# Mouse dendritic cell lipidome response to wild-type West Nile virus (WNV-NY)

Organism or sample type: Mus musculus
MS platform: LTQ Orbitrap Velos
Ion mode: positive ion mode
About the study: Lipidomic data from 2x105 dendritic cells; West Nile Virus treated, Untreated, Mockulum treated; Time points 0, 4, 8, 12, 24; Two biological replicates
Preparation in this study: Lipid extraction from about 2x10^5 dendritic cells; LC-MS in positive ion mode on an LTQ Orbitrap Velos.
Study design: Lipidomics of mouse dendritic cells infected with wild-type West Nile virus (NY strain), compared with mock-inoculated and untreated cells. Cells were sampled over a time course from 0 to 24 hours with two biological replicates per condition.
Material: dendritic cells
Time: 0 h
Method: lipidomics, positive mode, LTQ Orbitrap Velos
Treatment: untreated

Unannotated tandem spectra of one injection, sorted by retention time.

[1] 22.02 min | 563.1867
strong (>30%): 507.154
medium (5-30%): 241.184 271.236 279.122 335.175 353.207
weak (<5%): 210.967 215.124 223.092 229.023 243.166 297.128 367.303 451.074 475.080 507.988 531.192

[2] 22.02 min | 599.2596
strong (>30%): 313.123 543.197 599.260
medium (5-30%): 181.028 227.049 283.112 369.187 487.133
weak (<5%): 175.017 231.080 239.050 257.060 331.134 393.090

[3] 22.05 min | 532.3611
strong (>30%): 375.176 431.239 487.302
medium (5-30%): 532.361
weak (<5%): 319.112

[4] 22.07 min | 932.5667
strong (>30%): 325.304 655.296 732.447 914.631 915.632
medium (5-30%): 292.013 339.227 369.026 437.242 478.321 522.525 572.352 585.359 599.253 607.357 647.146 666.879 677.554 690.550 765.487 798.008 824.390 832.704 850.734 855.594 871.422 872.932 873.826 877.626 888.270 897.687 906.142
weak (<5%): 480.475 631.426 775.565

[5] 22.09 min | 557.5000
strong (>30%): 371.260 372.248 539.463 540.472
medium (5-30%): 278.195 416.380 501.245 512.450 548.772
weak (<5%): 133.120 265.259 271.239 283.248 316.273 319.169 327.360 353.177 361.382 369.233 373.050 424.092 425.138 435.219 467.366 494.735 495.488 499.526 502.375 511.452 516.200 522.536 523.593 525.278 538.415 546.353 549.392

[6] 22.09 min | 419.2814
strong (>30%): 419.281
weak (<5%): 232.229

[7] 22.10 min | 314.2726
strong (>30%): 95.087 142.160 143.164 172.171 251.240 272.298 279.235
medium (5-30%): 104.072 109.103 121.102 135.118 153.060 173.175 181.027 183.176 185.221 226.751 241.217 269.268 278.764 297.246

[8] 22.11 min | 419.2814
strong (>30%): 401.253
medium (5-30%): 127.166 265.200 275.206 276.198 331.400 347.338 359.350 363.193 373.339 375.333 383.386 391.298 402.434
weak (<5%): 307.307 377.332

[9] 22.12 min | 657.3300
strong (>30%): 544.199 545.202 601.265 657.328
medium (5-30%): 313.122 314.127 315.127 369.186 370.189 371.192 489.139 600.260
weak (<5%): 144.859 146.976 174.131 175.885 205.183 230.238 283.113 290.872 302.292 305.274 340.166 387.823 393.457 488.137 543.197 600.153 653.824

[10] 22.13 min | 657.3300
strong (>30%): 600.345 601.288
medium (5-30%): 544.251 545.228 599.372
weak (<5%): 369.222 370.180 543.241 601.890 639.511

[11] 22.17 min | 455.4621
strong (>30%): 228.161
medium (5-30%): 228.836 437.360
weak (<5%): 213.175 231.031 299.185 355.137 381.273 397.336 399.165 409.239 411.317 419.312 423.230 427.322 438.342 446.877

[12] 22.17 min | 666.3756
strong (>30%): 509.191 621.317
medium (5-30%): 271.209 279.117 335.181 453.128 565.254
weak (<5%): 213.166 215.145 223.055 243.177 433.159

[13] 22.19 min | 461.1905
strong (>30%): 147.022 165.033 245.000 321.032 377.095 433.158
medium (5-30%): 147.118 175.017 175.054 193.064 241.065 273.031 349.063 405.127 461.187
weak (<5%): 91.056 98.953 111.841 117.011 133.103 135.022 161.133 177.015 189.165 214.182 231.080 234.243 237.300 239.048 254.983 264.857 297.129 325.891

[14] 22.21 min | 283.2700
strong (>30%): 283.266
medium (5-30%): 95.087 97.102 109.102 123.118 247.245 265.256
weak (<5%): 93.071 99.082 107.087 111.118 113.097 114.092 121.102 125.097 125.134 127.113 135.118 137.134 139.113 141.129 149.134 151.150 153.129 155.145 163.150 165.165 177.165 179.181 191.181 205.197 207.213 223.208 227.049 248.248 266.259

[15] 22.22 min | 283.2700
strong (>30%): 247.217 265.214 266.182
medium (5-30%): 81.064 95.098 109.063 123.057 135.074 137.109 149.074 151.106 163.173 165.110 177.082 191.167 227.027 248.186
weak (<5%): 97.119 111.128 121.097 125.072 139.162 141.127 155.123 169.171 171.105 183.178 185.115 195.099 205.224 207.205 211.223 213.256 221.208 223.210 251.177

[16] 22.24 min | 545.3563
strong (>30%): 100.935 265.013 315.130 316.198 317.202 398.812
medium (5-30%): 119.138 213.177 283.160

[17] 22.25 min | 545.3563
strong (>30%): 316.291 318.310 489.264 527.527
medium (5-30%): 192.786 199.256 259.218 305.343 314.220 317.240 329.186 332.180 412.369 417.435 433.121 442.389 457.420 469.464 473.547 482.519 487.212 488.201 500.602 509.393 510.452 513.316 528.460 543.424
weak (<5%): 283.140 320.102 331.338 368.401 377.101 416.378 465.031 511.130

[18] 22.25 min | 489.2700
strong (>30%): 210.112
medium (5-30%): 302.249 376.180 377.181 431.217
weak (<5%): 91.049 98.940 121.880 128.030 158.887 163.184 163.886 231.990 370.719 375.168 404.438 431.987 433.241 487.116

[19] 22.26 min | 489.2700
strong (>30%): 210.074 431.213 432.256 433.266
medium (5-30%): 376.329 377.245 457.317 471.417 472.368
weak (<5%): 302.253 375.389 401.032 425.277 426.390 429.436 434.267 444.406 453.165 454.324 464.776

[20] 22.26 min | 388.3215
strong (>30%): 388.318
medium (5-30%): 103.975 109.142 119.086 145.929 183.932 269.250 285.948 332.139 342.224 355.322 371.298

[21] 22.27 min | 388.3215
strong (>30%): 332.132 343.226 371.237
medium (5-30%): 269.223 311.285 319.109 325.249 331.222 333.078 342.227 347.026 352.413 353.212 370.351
weak (<5%): 143.151 176.892 179.130 223.053 227.162 257.784 259.222 270.215 275.050 279.255 290.159 297.311 304.272 305.247 307.266 326.167 328.337 335.179 351.334 359.444 360.249 369.361

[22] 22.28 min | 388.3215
strong (>30%): 325.299 332.247 333.079 343.271 370.301 371.279
medium (5-30%): 223.112 279.194 283.276 297.252 311.267 319.324 331.246 342.265 346.346 352.309
weak (<5%): 115.126 227.118 262.171 274.175 280.137 281.280 293.276 309.306 315.097 316.373 326.403 328.365 335.330 341.353 350.299 351.360 353.311 356.273 369.389 379.435

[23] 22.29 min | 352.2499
strong (>30%): 95.087 109.102 123.118 317.288 335.298
medium (5-30%): 97.102 113.965 121.102 135.118 137.134 147.118 149.134 151.149 161.133 163.149 165.166 179.181 189.165 192.102 194.104 194.118 210.112 211.115 212.118 223.172 251.204 259.245 265.220 279.234 293.249 299.276 307.301 316.198 327.775 334.238 334.287

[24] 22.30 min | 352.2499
strong (>30%): 165.056 194.049 210.051 306.217 334.322 335.290
medium (5-30%): 164.032 166.138 192.209 193.064 278.247 317.309 350.327
weak (<5%): 109.101 150.050 195.071 207.213 211.120 212.068 233.186 238.165 239.178 240.162 265.271 276.183 279.260 280.199 292.005 293.149 296.211 299.343 308.264 316.321 320.239 324.230 333.670

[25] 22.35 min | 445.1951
strong (>30%): 271.208 335.194 389.172
medium (5-30%): 215.120 241.207 279.116 333.088 353.192 427.369 429.119
weak (<5%): 159.034 185.140 213.247 223.067 243.167 257.103 269.143 336.198 390.183 409.439 428.354

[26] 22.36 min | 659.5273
strong (>30%): 488.437 603.320 641.487 642.499
medium (5-30%): 172.097 283.310 304.162 346.325 372.680 375.352 387.344 400.281 431.300 432.246 487.357 508.366 519.369 541.842 583.418 586.424 596.619 599.463 601.450 602.368 607.552 612.691 614.217 617.369 622.432 624.593 627.309 628.513 643.350 650.711
weak (<5%): 173.202 332.317

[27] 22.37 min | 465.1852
strong (>30%): 213.054 259.016
medium (5-30%): 113.001 117.011 147.022 165.033 183.044 195.044 210.994 229.005
weak (<5%): 101.061 135.022 158.963 159.022 215.085 379.110 409.122 447.174 465.184

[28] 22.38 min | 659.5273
strong (>30%): 642.506
medium (5-30%): 172.147 228.772 328.966 332.362 334.312 346.257 375.228 431.255 432.235 449.321 460.397 487.277 488.356 489.214 493.147 558.325 564.408 584.111 596.549 598.935 600.389 601.335 602.366 603.310 604.336 612.704 621.482 623.530 624.589 627.337 641.458 643.447 650.625
weak (<5%): 352.273 554.502

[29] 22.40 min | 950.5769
strong (>30%): 231.141 233.182 291.175 347.180 349.283 407.457 463.302 465.518 507.420 581.503 886.814 906.027 929.050
medium (5-30%): 217.187 271.154 273.114 289.083 329.379 348.191 389.408 405.286 439.456 523.508 530.424 621.560 639.609 695.538 700.399 755.698 787.960 813.642 864.546 866.642 871.681 892.623 933.630

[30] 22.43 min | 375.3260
strong (>30%): 263.050 319.113
weak (<5%): 97.102 107.087 109.102 125.097 135.081 142.124 155.108 172.135 173.119 375.328

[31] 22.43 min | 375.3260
strong (>30%): 319.091
medium (5-30%): 107.095 125.061 135.039 155.107 170.043 172.075 188.007
weak (<5%): 97.074 109.068 110.985 117.090 142.055 152.142 153.113 171.122 173.011 216.143 217.125 262.973 319.994 330.059 357.278 358.255

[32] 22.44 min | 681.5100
strong (>30%): 194.907 663.316
medium (5-30%): 282.282 294.261 607.379 622.292 623.524 649.372 664.074
weak (<5%): 228.289 259.274 276.308 283.114 295.244 311.333 352.282 384.302 471.387 473.531 487.579 493.417 507.543 525.556 568.589 576.945 581.615 587.690 596.125 605.495 616.475 625.312 636.075 636.875 661.608 664.696 669.770

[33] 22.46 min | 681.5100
strong (>30%): 195.020 663.368
medium (5-30%): 282.257 294.306 352.404 471.352 508.538 581.563 605.609 607.438 622.459 623.485 625.406
weak (<5%): 259.278 276.342 277.288 278.301 311.367 328.277 368.338 434.363 443.654 449.387 472.261 475.114 487.439 569.519 577.160 604.402 633.546 637.662 638.542 643.897 645.725 649.488 664.663

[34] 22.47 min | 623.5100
strong (>30%): 567.259
medium (5-30%): 336.154 337.246 417.151 434.154 435.236 510.212 511.174 566.270 568.307
weak (<5%): 215.131 216.138 241.132 242.189 243.122 244.243 271.168 272.155 273.224 279.119 280.071 281.143 296.211 335.102 361.045 393.163 433.079 449.025 454.209 455.139 509.218 525.532 559.477 565.301 581.483 605.466

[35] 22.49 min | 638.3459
strong (>30%): 582.252
medium (5-30%): 393.091 394.094 525.185 526.188 581.248
weak (<5%): 337.028 338.033 469.124 470.124

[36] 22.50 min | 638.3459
strong (>30%): 582.279
medium (5-30%): 581.295 621.346
weak (<5%): 525.242 526.215 583.250

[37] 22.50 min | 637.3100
strong (>30%): 581.250 637.313
medium (5-30%): 393.091 525.186
weak (<5%): 337.027 469.124

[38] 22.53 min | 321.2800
strong (>30%): 235.136 303.201
medium (5-30%): 109.090 137.118 147.017 151.130 165.051 177.089 179.143 203.133 221.239 223.166 229.201 237.175 247.230 251.262 265.198 285.266 304.215
weak (<5%): 85.078 95.127 149.137 155.138 163.158 195.157 207.145 209.167 217.189 219.174 233.114 249.230 263.193 264.134 275.286 279.188 293.149

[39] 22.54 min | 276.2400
strong (>30%): 241.198 259.209
medium (5-30%): 119.087 121.103 133.103 135.118 147.119 149.134 159.119 161.134 163.150 173.134 175.150 217.198 231.213
weak (<5%): 93.071 95.086 105.071 107.087 109.103 114.093 123.118 124.077 145.103 149.097 154.124 163.114 171.119 177.129 185.135 189.129 199.149 203.146 215.182 231.176 258.224

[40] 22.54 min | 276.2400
strong (>30%): 259.235
medium (5-30%): 149.114 161.116 175.157 241.181 258.265
weak (<5%): 121.048 135.143 147.171 159.117 163.190 165.180 177.199 194.223 217.205
